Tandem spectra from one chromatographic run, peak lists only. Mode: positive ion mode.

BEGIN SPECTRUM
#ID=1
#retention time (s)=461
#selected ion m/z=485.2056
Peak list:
163.1189 = 4443
217.1118 = 5150
219.1044 = 4546
240.1574 = 5253
284.2031 = 4242
294.2239 = 4242
317.1812 = 4341
323.8257 = 4443
350.8946 = 4747
389.1986 = 4747
401.1615 = 4645
423.2444 = 4546
449.7977 = 4747
481.2888 = 5150
482.2629 = 4846
483.2161 = 4747
483.2652 = 6667
483.3061 = 10000
END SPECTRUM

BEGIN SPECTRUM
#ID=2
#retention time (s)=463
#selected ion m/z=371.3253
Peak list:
133.1038 = 1315
137.0984 = 1495
149.1255 = 1030
179.0632 = 1108
222.1906 = 1005
232.8857 = 1598
258.2755 = 1030
259.1718 = 1211
298.9845 = 1340
309.2176 = 10000
310.2189 = 5643
311.2303 = 1108
324.0299 = 1366
350.1942 = 1315
355.1011 = 1366
356.0655 = 1030
369.1962 = 1057
369.2384 = 1288
END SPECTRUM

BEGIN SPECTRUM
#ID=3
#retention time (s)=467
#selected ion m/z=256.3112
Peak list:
102.0914 = 5555
103.0851 = 7365
139.1266 = 6665
164.1479 = 7917
173.1329 = 6528
177.0909 = 5555
179.1600 = 7086
185.0898 = 6665
188.1154 = 8059
189.2116 = 5973
194.1100 = 5694
196.0975 = 5834
205.1138 = 8059
214.1027 = 8059
235.0782 = 5694
235.1270 = 7086
238.1534 = 10000
247.1505 = 6528
END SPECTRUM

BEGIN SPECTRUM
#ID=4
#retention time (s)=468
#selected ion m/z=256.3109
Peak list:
102.0907 = 7334
128.0580 = 6001
130.1247 = 6665
135.0489 = 7334
135.1136 = 7666
136.0962 = 6167
137.0920 = 6333
149.0213 = 7168
179.0719 = 7334
188.9787 = 6665
195.9050 = 5835
201.1682 = 6167
207.1766 = 6665
214.9139 = 8168
217.1271 = 10000
232.9378 = 8671
254.0398 = 6001
END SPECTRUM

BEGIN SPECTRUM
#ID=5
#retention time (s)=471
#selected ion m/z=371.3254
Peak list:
115.0731 = 5000
131.0890 = 6301
135.1134 = 5648
167.1084 = 5648
185.1312 = 5648
219.1314 = 5324
225.1614 = 8586
229.1578 = 10000
237.1696 = 5543
241.1612 = 6410
255.1385 = 5215
275.2142 = 5215
303.1078 = 5543
317.0614 = 5105
343.1769 = 5324
368.2279 = 7062
368.4211 = 5215
369.2402 = 6520
END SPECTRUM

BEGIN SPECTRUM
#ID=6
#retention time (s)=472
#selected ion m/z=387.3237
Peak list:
135.0737 = 734
181.0786 = 579
191.1031 = 538
201.1226 = 652
217.1178 = 3311
218.1228 = 1281
257.1456 = 1329
258.1571 = 10000
259.1609 = 2505
261.1411 = 660
273.1409 = 628
275.1566 = 2349
287.1594 = 612
299.1599 = 6631
300.1639 = 1183
301.1751 = 1265
369.2389 = 1387
385.2333 = 1476
END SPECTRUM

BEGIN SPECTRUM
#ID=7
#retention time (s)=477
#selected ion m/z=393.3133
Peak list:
131.0841 = 9094
168.0354 = 7819
205.1558 = 9270
210.9714 = 8364
232.0935 = 7634
280.0014 = 6548
281.1882 = 6728
282.2003 = 9816
309.1656 = 10000
326.7039 = 6548
331.2664 = 6363
350.8833 = 8003
350.9727 = 8909
351.8830 = 7273
361.1415 = 9455
381.2188 = 6548
END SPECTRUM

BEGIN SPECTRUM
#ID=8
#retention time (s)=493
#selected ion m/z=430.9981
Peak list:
109.0954 = 597
133.0983 = 597
161.1313 = 519
169.0885 = 431
171.1182 = 486
204.0871 = 541
224.0917 = 431
226.9485 = 1083
320.2060 = 464
324.8557 = 486
327.0870 = 453
369.2320 = 497
395.2512 = 464
396.2553 = 530
405.9682 = 497
428.2037 = 475
429.2156 = 10000
429.3011 = 740
END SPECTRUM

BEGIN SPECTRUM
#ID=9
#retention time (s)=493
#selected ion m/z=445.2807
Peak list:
121.1095 = 8033
124.9991 = 7680
149.1026 = 8215
188.9852 = 8033
220.0849 = 7144
238.8990 = 7680
239.1452 = 8033
240.1464 = 7320
279.2774 = 10000
288.2041 = 7144
290.1330 = 9464
290.9946 = 7856
309.1216 = 8928
362.2556 = 7320
404.7900 = 9641
427.2189 = 7144
429.1758 = 8033
429.2358 = 8215
END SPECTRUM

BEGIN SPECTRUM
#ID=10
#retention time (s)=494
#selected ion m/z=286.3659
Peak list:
113.0762 = 3811
119.0856 = 3493
130.0758 = 5240
133.0936 = 3096
147.0104 = 5081
162.8967 = 3017
223.1660 = 3811
224.1452 = 3255
232.0950 = 4209
242.1366 = 3571
244.2469 = 3493
244.9939 = 3017
247.0541 = 3730
268.2979 = 3096
269.2326 = 4049
269.3175 = 3811
276.8318 = 3414
284.2863 = 10000
END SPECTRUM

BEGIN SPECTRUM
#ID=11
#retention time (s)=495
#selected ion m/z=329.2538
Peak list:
70.9165 = 608
105.0696 = 3064
115.0745 = 608
119.0642 = 674
129.9854 = 687
151.1145 = 634
160.0875 = 766
162.0854 = 753
173.0897 = 594
174.1438 = 581
178.0761 = 1176
196.1434 = 806
207.0778 = 674
230.1926 = 621
237.1711 = 581
251.1418 = 10000
286.3118 = 1070
327.1741 = 885
END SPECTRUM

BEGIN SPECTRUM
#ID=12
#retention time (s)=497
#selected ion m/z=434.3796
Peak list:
157.0779 = 4773
182.0768 = 4662
207.1211 = 4889
249.1742 = 5569
251.1430 = 10000
295.1625 = 5342
325.1619 = 4093
333.2063 = 8071
350.2341 = 4889
351.6956 = 4889
355.2725 = 4547
365.1377 = 5000
393.2044 = 4093
403.0918 = 4093
405.2972 = 4093
415.3134 = 5115
431.2284 = 7613
432.2193 = 7729
END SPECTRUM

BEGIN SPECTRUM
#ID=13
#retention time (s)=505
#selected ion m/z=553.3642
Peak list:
129.0682 = 2732
145.0965 = 2500
153.1224 = 2558
220.1152 = 2616
220.9368 = 2558
224.1162 = 2558
243.0270 = 2442
269.2010 = 2558
291.1655 = 4242
295.1111 = 3138
301.8670 = 2674
340.8380 = 2500
341.2238 = 3022
359.1803 = 2732
465.2776 = 3546
519.3165 = 2558
551.3488 = 10000
553.3715 = 2906
END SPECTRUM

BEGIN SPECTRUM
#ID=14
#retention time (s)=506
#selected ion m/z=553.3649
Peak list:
144.0771 = 3460
149.1323 = 3153
183.0581 = 3384
194.0727 = 3384
207.0637 = 3229
235.0583 = 3384
271.9376 = 3538
282.9019 = 3307
297.2894 = 3229
344.2080 = 4230
353.0851 = 3229
362.9239 = 3691
385.2654 = 3229
460.2260 = 3921
511.2035 = 3460
523.3834 = 3307
538.4046 = 3229
551.3394 = 10000
END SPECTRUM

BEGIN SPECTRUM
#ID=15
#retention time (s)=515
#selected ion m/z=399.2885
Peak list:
150.1251 = 8862
167.0890 = 5144
187.0643 = 6861
188.1136 = 5714
219.0958 = 10000
229.1547 = 6143
261.0123 = 6716
267.1796 = 7145
299.1409 = 6432
321.0363 = 5289
322.2713 = 6716
328.1533 = 7430
329.2393 = 5574
332.9473 = 5429
351.8623 = 6572
357.2132 = 5144
377.1979 = 5574
384.0349 = 5429
END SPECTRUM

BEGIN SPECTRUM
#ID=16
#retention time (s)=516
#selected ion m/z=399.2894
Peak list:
137.0842 = 10000
147.1117 = 5110
150.0871 = 5000
150.1224 = 7396
156.1387 = 9894
183.1031 = 5220
187.0068 = 5546
199.0717 = 5220
210.0902 = 8264
233.0722 = 5220
244.0800 = 6088
262.1610 = 5546
282.2016 = 5546
287.3160 = 5656
321.6673 = 6524
333.1066 = 5982
397.1609 = 5110
397.2458 = 5982
END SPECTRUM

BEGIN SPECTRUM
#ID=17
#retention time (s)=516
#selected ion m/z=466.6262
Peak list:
180.0969 = 3739
183.0277 = 3250
209.0492 = 4145
211.0798 = 3658
234.9230 = 3658
235.1732 = 5122
242.2789 = 5933
254.0691 = 3576
321.2249 = 3819
330.9820 = 3901
392.1102 = 4227
396.7462 = 3332
397.2405 = 3658
399.2124 = 10000
405.2744 = 3739
419.7927 = 3983
464.2696 = 3414
464.7477 = 3250
END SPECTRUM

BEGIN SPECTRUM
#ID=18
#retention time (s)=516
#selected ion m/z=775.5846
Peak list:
399.2083 = 10000
400.2122 = 3638
401.2105 = 1086
END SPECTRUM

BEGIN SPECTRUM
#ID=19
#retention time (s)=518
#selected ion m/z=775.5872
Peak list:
399.2099 = 10000
400.2116 = 1991
401.2077 = 1438
END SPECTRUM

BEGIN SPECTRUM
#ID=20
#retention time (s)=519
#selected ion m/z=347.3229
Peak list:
129.9854 = 7763
133.1042 = 8809
179.1453 = 5372
191.1477 = 9107
231.9320 = 5521
266.1434 = 7461
275.8930 = 6419
284.8732 = 5223
324.8528 = 6121
345.1542 = 4926
345.1979 = 10000
345.2792 = 8209
END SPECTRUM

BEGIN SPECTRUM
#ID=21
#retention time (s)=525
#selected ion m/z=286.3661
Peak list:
105.0717 = 6537
135.0779 = 5128
141.9681 = 5767
184.8959 = 4615
215.2057 = 6152
220.9303 = 10000
243.2436 = 5895
268.3096 = 6024
284.2987 = 5639
284.3255 = 4743
END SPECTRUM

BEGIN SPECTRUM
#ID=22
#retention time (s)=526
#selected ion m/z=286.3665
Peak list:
98.9881 = 7929
116.9781 = 7929
132.9793 = 6606
147.1171 = 8118
149.1322 = 8866
163.1437 = 7169
217.1227 = 6980
220.9330 = 10000
240.1010 = 6606
241.1938 = 7929
256.1361 = 8488
268.2990 = 7551
270.2304 = 8118
284.3004 = 9244
END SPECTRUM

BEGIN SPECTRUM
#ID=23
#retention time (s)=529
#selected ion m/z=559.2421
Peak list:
107.9637 = 6132
200.0789 = 6400
229.1311 = 6532
236.9138 = 5200
249.1079 = 5864
263.1554 = 5332
288.9218 = 5732
303.1094 = 5732
333.1187 = 5864
354.8933 = 5332
374.0938 = 5464
458.4046 = 6664
461.3407 = 6932
486.4129 = 5864
489.9085 = 7200
519.0170 = 6132
556.3817 = 6000
557.3771 = 10000
END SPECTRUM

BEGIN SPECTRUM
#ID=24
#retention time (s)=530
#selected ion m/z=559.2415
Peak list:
137.0651 = 4299
152.1461 = 3927
239.9435 = 4205
246.8951 = 4580
288.9292 = 4486
299.6750 = 4205
301.2101 = 7382
344.2223 = 4486
359.1421 = 4580
420.8588 = 4113
424.9431 = 4299
448.0836 = 4674
510.3707 = 4769
524.3574 = 4486
545.0320 = 5981
546.2220 = 4392
556.4429 = 4486
557.3712 = 10000
END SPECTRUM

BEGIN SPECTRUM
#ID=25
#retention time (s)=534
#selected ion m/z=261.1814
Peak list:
115.0935 = 8177
123.0401 = 8031
154.1654 = 8631
178.9905 = 5758
180.9435 = 5000
203.1727 = 5758
207.0317 = 10000
219.1002 = 5758
232.1529 = 6969
236.1237 = 6969
249.1388 = 7877
251.8191 = 6058
259.1093 = 6362
259.2086 = 5300
259.2534 = 7269
259.2821 = 7727
END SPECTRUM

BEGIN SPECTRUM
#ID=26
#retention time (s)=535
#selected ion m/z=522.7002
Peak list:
140.1411 = 4325
203.1812 = 3461
230.9960 = 4229
270.3114 = 10000
298.3154 = 3461
341.1384 = 3557
351.6832 = 5672
366.8155 = 3941
384.3860 = 3461
390.8862 = 3364
395.2935 = 3653
428.3173 = 4325
458.2758 = 3364
458.9236 = 3461
461.2757 = 4325
485.2057 = 3557
486.7543 = 3364
520.3315 = 4037
END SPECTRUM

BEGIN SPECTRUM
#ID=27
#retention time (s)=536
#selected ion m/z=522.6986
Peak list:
107.0846 = 7822
169.0966 = 8908
284.2990 = 8368
285.1486 = 8184
286.7168 = 9092
296.2022 = 7638
311.1726 = 9638
320.8621 = 7638
320.8906 = 8184
356.1088 = 8908
366.7169 = 8546
385.2805 = 9638
421.6962 = 8184
435.3191 = 10000
441.3019 = 8368
446.1606 = 8908
490.3002 = 8000
520.5274 = 9822
END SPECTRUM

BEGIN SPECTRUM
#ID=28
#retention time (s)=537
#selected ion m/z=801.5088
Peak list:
175.1456 = 739
184.8851 = 692
204.1100 = 692
226.9518 = 2013
289.9267 = 660
336.9503 = 770
429.4138 = 833
432.1403 = 10000
433.1448 = 2705
434.1384 = 8413
435.1374 = 928
436.1345 = 991
473.2735 = 692
531.3158 = 802
574.3606 = 802
647.4248 = 676
799.3812 = 723
799.4802 = 770
END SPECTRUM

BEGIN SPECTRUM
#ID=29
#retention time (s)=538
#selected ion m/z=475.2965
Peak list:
135.0802 = 1198
140.1409 = 1113
215.1358 = 1366
257.1431 = 1008
262.0218 = 1471
378.0842 = 1135
432.1414 = 4243
432.2276 = 1030
433.1400 = 1512
434.1383 = 10000
435.1404 = 2961
436.1415 = 1954
440.7542 = 1093
441.2515 = 1155
443.1757 = 4119
444.1902 = 1135
445.1903 = 1302
473.3549 = 1071
END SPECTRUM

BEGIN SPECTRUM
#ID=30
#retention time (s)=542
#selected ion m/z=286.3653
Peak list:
149.1227 = 732
170.1207 = 623
188.1499 = 561
201.0149 = 561
202.0121 = 670
207.1719 = 1262
209.9577 = 748
213.1620 = 1075
235.8831 = 576
247.1429 = 763
253.2210 = 545
257.2460 = 841
284.2943 = 10000
END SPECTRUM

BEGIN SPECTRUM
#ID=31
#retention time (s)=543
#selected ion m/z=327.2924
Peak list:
97.9002 = 2578
98.9822 = 2453
106.1254 = 2578
147.1682 = 3018
161.1322 = 2955
176.1011 = 2641
194.9474 = 2767
195.1392 = 3584
243.0959 = 2767
251.1198 = 3271
252.2469 = 2705
267.2070 = 2767
272.1976 = 2830
273.6968 = 2767
284.2929 = 10000
285.1363 = 2830
288.7061 = 2578
325.2343 = 2641
END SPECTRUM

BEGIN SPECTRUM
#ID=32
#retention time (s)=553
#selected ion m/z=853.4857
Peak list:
116.0518 = 1118
156.1390 = 1440
172.1131 = 4724
354.0999 = 1947
355.1052 = 1360
415.1886 = 1555
455.1266 = 2097
456.1283 = 1843
457.1248 = 10000
458.1289 = 3423
459.1244 = 2649
460.1222 = 1152
461.0242 = 3169
462.0314 = 1324
463.0243 = 1348
464.0291 = 1025
466.5299 = 1843
473.0993 = 1337
END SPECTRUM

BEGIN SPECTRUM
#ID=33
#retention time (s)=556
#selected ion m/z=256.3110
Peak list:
74.1006 = 5190
106.0188 = 7724
121.1014 = 5319
159.9293 = 6079
164.1522 = 4810
185.9535 = 4938
191.1776 = 10000
200.0231 = 4558
204.9561 = 4432
209.1960 = 5951
211.1013 = 6202
215.8904 = 5064
227.1658 = 7472
237.1809 = 4558
END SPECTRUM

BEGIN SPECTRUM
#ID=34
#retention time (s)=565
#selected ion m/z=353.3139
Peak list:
114.9530 = 5179
126.1392 = 8430
177.1609 = 8072
185.1049 = 6746
195.1800 = 10000
215.8843 = 5540
241.1539 = 5540
273.1468 = 4940
297.2828 = 6507
311.2751 = 5901
313.2912 = 5179
315.2305 = 5782
331.2990 = 5179
336.3305 = 5782
346.7495 = 6143
350.1858 = 4818
351.1734 = 9033
351.2107 = 5060
END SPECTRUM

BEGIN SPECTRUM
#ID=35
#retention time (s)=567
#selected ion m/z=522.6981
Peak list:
156.0943 = 2830
158.9591 = 1999
183.1174 = 2244
233.1705 = 2342
252.8757 = 4049
283.0766 = 1999
291.1452 = 2342
317.7262 = 2097
320.8638 = 3220
328.6917 = 2097
399.2015 = 2195
426.8412 = 2585
439.1273 = 2438
481.4095 = 2146
484.2279 = 10000
485.2327 = 3757
486.2307 = 3757
486.8172 = 2049
END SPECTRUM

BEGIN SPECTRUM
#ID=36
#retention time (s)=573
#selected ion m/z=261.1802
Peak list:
57.9023 = 3963
64.0159 = 4434
105.0679 = 4245
181.0899 = 4811
187.0622 = 3303
243.0737 = 4717
258.2811 = 3586
259.0749 = 4528
259.1133 = 3586
259.1774 = 3775
259.2030 = 4434
259.2821 = 10000
END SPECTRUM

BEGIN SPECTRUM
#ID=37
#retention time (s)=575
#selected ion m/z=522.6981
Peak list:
185.8882 = 6212
214.1597 = 8485
259.2415 = 5758
270.2798 = 7879
270.3138 = 6061
271.3146 = 7576
320.8603 = 10000
343.6547 = 7879
391.2063 = 6212
429.0151 = 6667
485.7874 = 8333
508.4179 = 6818
519.0176 = 5606
519.3466 = 8788
520.3521 = 6061
520.5058 = 5758
520.5791 = 10000
521.1598 = 7121
END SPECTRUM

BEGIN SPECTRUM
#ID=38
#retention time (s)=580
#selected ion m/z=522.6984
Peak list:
131.1434 = 2607
167.0823 = 3101
259.1588 = 3381
259.1941 = 3312
270.3185 = 10000
284.3003 = 3381
342.1998 = 3453
361.6523 = 2889
373.0336 = 2676
389.2573 = 2676
419.2252 = 2676
434.2048 = 2818
489.8046 = 2676
496.5176 = 2748
503.3389 = 3029
519.4043 = 3312
520.3254 = 2676
520.5891 = 8594
END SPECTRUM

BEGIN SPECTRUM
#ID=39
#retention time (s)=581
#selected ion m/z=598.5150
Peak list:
119.0906 = 3142
133.0990 = 3142
189.0902 = 3142
207.7577 = 3213
226.9484 = 3071
229.1859 = 3428
252.8793 = 3142
271.9611 = 2929
385.7155 = 3357
437.2450 = 3857
456.3543 = 3071
480.8603 = 3071
538.2625 = 3641
579.5349 = 3499
588.4028 = 3714
595.3804 = 10000
595.9151 = 3213
596.4062 = 3428
END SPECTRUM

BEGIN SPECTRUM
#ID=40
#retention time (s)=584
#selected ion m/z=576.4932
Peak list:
216.9353 = 3333
224.9931 = 3261
226.9504 = 4926
232.1233 = 3914
236.1551 = 3261
295.3301 = 3840
306.8912 = 7609
342.6924 = 3333
373.2672 = 3551
437.3444 = 3261
540.8505 = 3551
573.3351 = 4058
573.4373 = 4058
573.8309 = 3769
573.8963 = 10000
574.3461 = 4564
574.4098 = 6305
574.9193 = 3477
END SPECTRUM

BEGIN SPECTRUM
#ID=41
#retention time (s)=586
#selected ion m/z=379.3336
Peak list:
157.1380 = 6393
173.1241 = 9505
175.9583 = 6064
178.0022 = 7210
184.8966 = 6064
240.9131 = 5736
240.9656 = 7702
243.9341 = 7047
285.1662 = 10000
309.8969 = 7539
317.2585 = 7376
377.1942 = 6064
END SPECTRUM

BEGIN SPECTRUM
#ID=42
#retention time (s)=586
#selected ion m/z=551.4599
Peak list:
176.0455 = 6027
184.8831 = 6027
200.9473 = 7502
254.2736 = 6027
265.1580 = 6321
291.0471 = 7058
312.3470 = 6765
324.0363 = 6615
340.3488 = 6174
364.0820 = 7795
416.2901 = 8526
451.7785 = 10000
464.5231 = 7502
482.3800 = 6027
483.2458 = 7058
483.3831 = 6615
548.4864 = 7502
549.3725 = 8819
END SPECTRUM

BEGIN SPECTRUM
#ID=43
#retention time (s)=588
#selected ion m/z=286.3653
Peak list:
47.9594 = 5144
179.9908 = 6713
184.8882 = 5858
209.0817 = 5858
217.2782 = 6431
220.9341 = 5144
228.2013 = 7145
245.8771 = 5000
247.0925 = 7714
248.1698 = 7289
263.8468 = 6143
284.2971 = 10000
284.3282 = 5429
END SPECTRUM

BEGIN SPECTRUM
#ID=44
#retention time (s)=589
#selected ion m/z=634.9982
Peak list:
158.9619 = 515
201.1304 = 621
226.9505 = 2412
297.2158 = 527
326.8361 = 504
362.9259 = 1815
375.2110 = 574
385.8516 = 515
427.2523 = 515
430.9136 = 913
467.5511 = 679
497.3570 = 937
498.9046 = 738
522.3362 = 586
545.2474 = 586
599.4058 = 492
619.2934 = 550
633.1479 = 10000
END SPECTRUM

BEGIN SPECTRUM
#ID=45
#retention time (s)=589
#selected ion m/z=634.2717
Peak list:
158.9613 = 3698
165.0864 = 2185
184.1286 = 2059
216.9322 = 1849
226.9483 = 7144
265.9749 = 1933
293.1145 = 1933
337.0349 = 1764
362.9263 = 10000
393.0818 = 2016
430.8303 = 1807
430.9134 = 9079
431.0947 = 1891
431.9126 = 1975
498.8983 = 2478
569.3154 = 2311
598.3831 = 2101
631.4205 = 3110
END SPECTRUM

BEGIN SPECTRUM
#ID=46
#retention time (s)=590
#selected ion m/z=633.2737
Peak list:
156.9954 = 2074
158.9640 = 4147
173.0818 = 2115
226.9487 = 9918
324.0392 = 1789
362.9247 = 6870
373.0934 = 1789
394.1239 = 1993
410.9080 = 1830
420.9285 = 1748
430.9183 = 10000
437.1481 = 2074
497.3880 = 2277
557.2682 = 2033
594.1937 = 2358
598.4703 = 1830
616.9551 = 2399
619.2998 = 1952
END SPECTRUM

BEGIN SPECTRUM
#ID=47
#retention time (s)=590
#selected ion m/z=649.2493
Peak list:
158.9640 = 10000
200.9525 = 4197
237.1527 = 3839
250.8794 = 3839
262.2425 = 4287
306.8907 = 3929
320.1711 = 4555
326.1778 = 4107
364.2023 = 3751
369.1640 = 3751
375.9397 = 4287
399.1494 = 3839
409.1792 = 3751
451.1897 = 5536
511.2930 = 5448
514.3843 = 5090
647.4185 = 5358
647.4713 = 4822
END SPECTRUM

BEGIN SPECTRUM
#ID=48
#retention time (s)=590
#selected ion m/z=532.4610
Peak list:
158.9602 = 4878
163.1411 = 4878
292.2393 = 5731
318.7732 = 5000
358.1210 = 5122
363.1625 = 5122
363.7885 = 10000
375.1337 = 6220
419.2643 = 5245
429.2824 = 5486
443.1268 = 5367
472.7980 = 4878
483.8748 = 5245
498.8954 = 6461
529.3342 = 5853
529.8799 = 5853
530.1519 = 5731
530.8303 = 7804
END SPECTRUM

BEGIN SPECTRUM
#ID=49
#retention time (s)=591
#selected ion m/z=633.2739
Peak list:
109.0729 = 2201
158.9615 = 5682
174.0653 = 1800
190.8976 = 2120
215.1568 = 2120
223.1075 = 1760
240.9966 = 1720
294.8651 = 1960
310.8573 = 1680
319.1610 = 1921
357.0640 = 2719
362.2231 = 1760
362.9265 = 10000
363.9105 = 1960
430.9108 = 8121
431.9218 = 2160
567.2872 = 1760
631.3209 = 2000
END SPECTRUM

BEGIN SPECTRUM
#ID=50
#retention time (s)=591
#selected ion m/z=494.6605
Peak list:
136.1211 = 4475
158.9642 = 3506
194.1338 = 2984
226.9506 = 8280
242.2821 = 3729
256.1937 = 3283
270.3157 = 3582
271.3211 = 2984
287.7865 = 3207
288.9183 = 6044
295.9939 = 3654
339.2235 = 2909
355.2612 = 3058
388.8128 = 3431
429.2253 = 3805
438.2771 = 3058
455.1259 = 2909
492.5575 = 10000
END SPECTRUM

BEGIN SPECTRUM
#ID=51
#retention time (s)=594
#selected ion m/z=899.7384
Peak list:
178.0952 = 3503
192.1124 = 4307
204.0397 = 3503
211.0724 = 5769
226.9520 = 10000
229.1180 = 4893
245.1448 = 4017
327.2253 = 3579
363.1960 = 8614
363.9299 = 4017
379.2213 = 5038
411.2077 = 3724
430.9089 = 6717
459.3179 = 3503
513.2988 = 3724
521.4739 = 4017
531.3110 = 5548
897.9219 = 3724
END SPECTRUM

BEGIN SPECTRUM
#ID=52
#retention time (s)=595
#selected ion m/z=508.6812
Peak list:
166.0880 = 7533
177.1139 = 5715
205.1556 = 6103
210.1222 = 6231
260.0723 = 5582
298.1689 = 5582
342.1837 = 6491
371.1482 = 5715
380.2825 = 6885
415.7845 = 6231
438.1693 = 6103
451.7956 = 7921
453.7943 = 5975
463.7986 = 5582
466.5628 = 6752
499.3591 = 10000
505.3387 = 6103
506.2982 = 6885
END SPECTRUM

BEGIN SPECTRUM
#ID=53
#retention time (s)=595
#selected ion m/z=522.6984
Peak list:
171.0697 = 6353
171.9349 = 6083
185.1296 = 6218
212.1001 = 6353
245.1792 = 6488
249.9165 = 7841
256.2610 = 7028
270.3063 = 10000
313.2660 = 7301
380.4418 = 5810
388.8508 = 9190
392.9171 = 6353
463.2932 = 6353
479.0991 = 5675
504.6877 = 7301
513.8718 = 5948
519.3338 = 7301
520.5850 = 9190
END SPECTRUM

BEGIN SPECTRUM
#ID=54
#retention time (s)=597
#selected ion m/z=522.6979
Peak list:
116.0492 = 3555
147.1148 = 4629
184.8877 = 10000
253.8894 = 4380
270.3130 = 6448
280.1705 = 3721
285.1860 = 3721
311.2017 = 3555
340.1880 = 4132
387.2798 = 4215
388.8521 = 5620
441.2567 = 3886
448.6996 = 4794
474.2848 = 4877
488.3356 = 4049
488.8391 = 4380
519.8141 = 3966
520.3262 = 5537
END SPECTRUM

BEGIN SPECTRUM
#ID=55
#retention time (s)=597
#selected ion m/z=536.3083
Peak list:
194.1087 = 7666
200.9555 = 5715
254.2955 = 7276
256.2636 = 6236
280.2305 = 5974
281.1841 = 5846
316.7975 = 6754
318.7829 = 5974
351.0590 = 8053
363.0857 = 8964
364.0896 = 7921
382.0808 = 6105
430.1491 = 6623
432.1533 = 5846
448.2613 = 5974
533.4935 = 5974
534.5575 = 8315
536.3104 = 10000
END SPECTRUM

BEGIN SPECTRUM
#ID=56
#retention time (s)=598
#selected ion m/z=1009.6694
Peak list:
226.9545 = 958
329.0670 = 958
355.1486 = 784
362.9373 = 1028
364.0926 = 801
430.9048 = 1794
438.1978 = 889
470.3784 = 767
536.2035 = 10000
537.2036 = 4060
538.2005 = 5957
539.2023 = 1167
540.2010 = 1359
702.8623 = 1011
706.8143 = 801
837.6639 = 801
921.5455 = 871
942.6034 = 906
END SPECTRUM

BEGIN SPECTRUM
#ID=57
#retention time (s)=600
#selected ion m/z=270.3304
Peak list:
101.0036 = 8333
187.0836 = 8895
209.1449 = 6851
217.1929 = 8333
241.8385 = 5373
252.2796 = 5741
262.8615 = 10000
END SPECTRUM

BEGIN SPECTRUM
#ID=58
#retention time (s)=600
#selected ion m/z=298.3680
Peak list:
122.0534 = 4532
164.9278 = 4882
172.8620 = 4882
184.8879 = 10000
212.0183 = 5578
229.2274 = 6160
248.7562 = 5232
252.8791 = 4650
257.2391 = 4650
258.2519 = 4186
283.1684 = 4069
END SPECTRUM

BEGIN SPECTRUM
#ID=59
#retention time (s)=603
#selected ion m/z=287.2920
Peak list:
129.0726 = 10000
132.0886 = 7112
134.1038 = 7687
143.0850 = 8653
157.0952 = 8075
175.0431 = 7306
185.0992 = 9231
217.1049 = 7112
245.8800 = 6922
269.2290 = 7884
270.2302 = 7112
273.0739 = 7496
285.2950 = 5959
END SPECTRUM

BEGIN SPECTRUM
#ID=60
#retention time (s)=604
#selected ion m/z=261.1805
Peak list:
124.1180 = 10000
138.9335 = 8029
161.0336 = 8357
258.2750 = 6718
259.0826 = 8029
259.1521 = 6227
259.2129 = 5899
259.2833 = 6391
END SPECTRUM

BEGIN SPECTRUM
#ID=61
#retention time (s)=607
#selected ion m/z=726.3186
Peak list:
158.9629 = 1008
226.9494 = 1231
232.0897 = 933
264.9274 = 914
335.7646 = 1100
358.1737 = 989
386.2267 = 1157
411.1421 = 1063
467.1086 = 10000
468.1086 = 2817
469.0997 = 2742
470.1062 = 2313
524.8287 = 1213
591.3835 = 1082
685.4282 = 1735
686.4467 = 952
722.5033 = 989
723.5103 = 1213
END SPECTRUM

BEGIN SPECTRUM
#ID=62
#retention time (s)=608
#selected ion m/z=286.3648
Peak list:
80.0749 = 1607
107.0888 = 1423
109.1002 = 1935
111.0793 = 1570
185.8934 = 1423
187.0593 = 1862
215.0574 = 1862
215.8633 = 1607
220.2118 = 1643
220.9353 = 1643
238.2186 = 1570
243.8882 = 2191
267.1445 = 1497
268.2548 = 1533
269.1976 = 1497
273.1531 = 1607
284.2903 = 10000
284.3292 = 2300
END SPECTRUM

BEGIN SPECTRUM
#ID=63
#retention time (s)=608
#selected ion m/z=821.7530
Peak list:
157.0953 = 10000
204.0819 = 8430
216.9175 = 9212
297.1658 = 9212
303.1996 = 9212
319.1537 = 8824
320.8553 = 8624
342.2465 = 8235
362.9200 = 8036
578.8535 = 9412
587.4461 = 10000
598.6751 = 8235
639.4803 = 7841
645.3616 = 8036
758.6935 = 8824
786.0417 = 8036
818.4965 = 8430
819.6382 = 8235
END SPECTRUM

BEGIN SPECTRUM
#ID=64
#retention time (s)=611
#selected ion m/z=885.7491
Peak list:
413.2642 = 3728
414.2662 = 1154
494.5626 = 982
495.2987 = 10000
496.3015 = 3899
497.3042 = 941
883.5761 = 459
END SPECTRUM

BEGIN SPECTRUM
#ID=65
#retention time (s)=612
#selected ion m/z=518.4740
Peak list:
129.9810 = 814
173.1265 = 686
199.1091 = 765
209.0418 = 845
243.9393 = 1436
249.0924 = 734
265.8971 = 861
305.1296 = 1786
321.8758 = 718
361.1901 = 3892
362.1968 = 750
414.2698 = 718
417.2612 = 1148
473.3173 = 10000
474.3196 = 3223
485.7991 = 718
515.3561 = 718
516.4092 = 750
END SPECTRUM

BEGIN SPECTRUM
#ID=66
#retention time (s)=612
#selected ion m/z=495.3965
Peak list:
91.9807 = 2958
116.0508 = 4188
139.1303 = 2414
158.9603 = 4533
172.1152 = 7093
176.9441 = 2218
226.9480 = 10000
268.9514 = 2660
313.1244 = 2464
347.2571 = 2611
413.2571 = 4976
414.2640 = 2857
416.2709 = 2316
439.1289 = 8133
447.7768 = 2316
483.2188 = 2267
493.3285 = 2710
493.5580 = 3350
END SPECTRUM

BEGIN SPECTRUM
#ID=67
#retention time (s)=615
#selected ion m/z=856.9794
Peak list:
155.0024 = 728
226.9487 = 871
242.9313 = 767
243.2074 = 598
373.2444 = 637
379.1927 = 585
380.8220 = 689
413.2620 = 585
463.3871 = 598
465.2740 = 598
466.3650 = 637
466.5343 = 10000
467.5359 = 5654
468.5380 = 2522
565.3082 = 650
657.3848 = 624
702.7947 = 689
853.5746 = 949
END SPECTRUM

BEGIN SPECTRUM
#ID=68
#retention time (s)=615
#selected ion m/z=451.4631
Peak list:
133.0966 = 867
154.0549 = 763
157.1031 = 815
158.9634 = 1005
163.0983 = 832
174.1364 = 780
239.1557 = 1074
262.0240 = 711
347.2317 = 936
380.0418 = 970
413.2642 = 10000
414.2702 = 1750
419.2938 = 728
419.7422 = 849
423.2395 = 728
439.7787 = 728
449.2762 = 763
449.3665 = 1092
END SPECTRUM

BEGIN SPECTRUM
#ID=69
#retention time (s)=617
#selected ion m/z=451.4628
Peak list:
149.0230 = 3131
179.1455 = 2750
193.1478 = 3970
198.9743 = 3666
201.9469 = 2901
231.1328 = 2825
243.0798 = 2750
269.1880 = 3131
365.0920 = 2978
371.1707 = 2901
381.1167 = 3284
384.8282 = 3513
413.2650 = 10000
414.2628 = 3819
427.1949 = 2901
448.2655 = 3894
449.2488 = 3513
449.3448 = 2825
END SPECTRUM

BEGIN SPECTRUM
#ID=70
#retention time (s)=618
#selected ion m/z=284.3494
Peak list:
84.9829 = 4238
93.9397 = 4457
97.0943 = 3913
111.1172 = 5216
145.9513 = 5543
201.8169 = 6630
211.0172 = 4238
217.1170 = 6519
219.2050 = 4130
225.1782 = 5111
226.9915 = 4022
237.1745 = 4349
238.2576 = 4565
257.2331 = 4022
266.2863 = 10000
267.2813 = 4565
275.0445 = 5654
282.2776 = 9346
END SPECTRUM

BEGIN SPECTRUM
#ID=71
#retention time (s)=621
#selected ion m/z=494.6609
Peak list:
141.1636 = 2920
151.8937 = 2472
163.1507 = 3203
203.9173 = 2920
226.9535 = 10000
237.1102 = 2472
270.3223 = 2752
318.7950 = 3707
325.2168 = 2528
362.9234 = 3651
379.2544 = 2696
381.2840 = 2472
391.3087 = 2528
427.2650 = 2472
446.9311 = 3089
455.3171 = 2752
492.2951 = 2864
492.5493 = 5448
END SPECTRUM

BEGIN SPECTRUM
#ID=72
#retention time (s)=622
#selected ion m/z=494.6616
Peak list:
220.0117 = 2182
220.9317 = 2182
226.9507 = 10000
258.2840 = 2092
268.2971 = 2182
270.3152 = 2273
288.9221 = 3272
294.9355 = 4866
307.2499 = 2092
338.7174 = 2092
357.8612 = 2092
373.1898 = 2455
425.0706 = 2092
471.8001 = 2727
491.2998 = 2137
492.2811 = 2273
492.5502 = 5000
492.7713 = 2500
END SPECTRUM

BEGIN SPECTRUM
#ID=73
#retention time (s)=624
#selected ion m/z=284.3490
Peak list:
121.0989 = 10000
139.1138 = 4599
156.9655 = 5174
175.1116 = 4944
179.1746 = 4599
202.8669 = 4253
202.9803 = 5401
213.8217 = 5059
215.0485 = 4599
232.8786 = 4368
239.1490 = 4253
243.8870 = 4138
261.8921 = 4023
266.2869 = 4368
END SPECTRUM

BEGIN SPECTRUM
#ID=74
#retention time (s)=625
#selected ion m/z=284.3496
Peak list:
99.9686 = 8368
147.0909 = 10000
233.1951 = 8571
240.2372 = 8571
243.1268 = 9797
243.8827 = 9594
261.8935 = 8165
END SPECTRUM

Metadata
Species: Cyanobacteria
MS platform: maXis
Preparation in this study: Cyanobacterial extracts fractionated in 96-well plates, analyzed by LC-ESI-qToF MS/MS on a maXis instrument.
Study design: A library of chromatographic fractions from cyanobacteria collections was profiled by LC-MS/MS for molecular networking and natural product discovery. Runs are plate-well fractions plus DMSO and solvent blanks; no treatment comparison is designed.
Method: LC-ESI-qToF MS/MS, maXis
Study: Cyanobacteria
MassIVE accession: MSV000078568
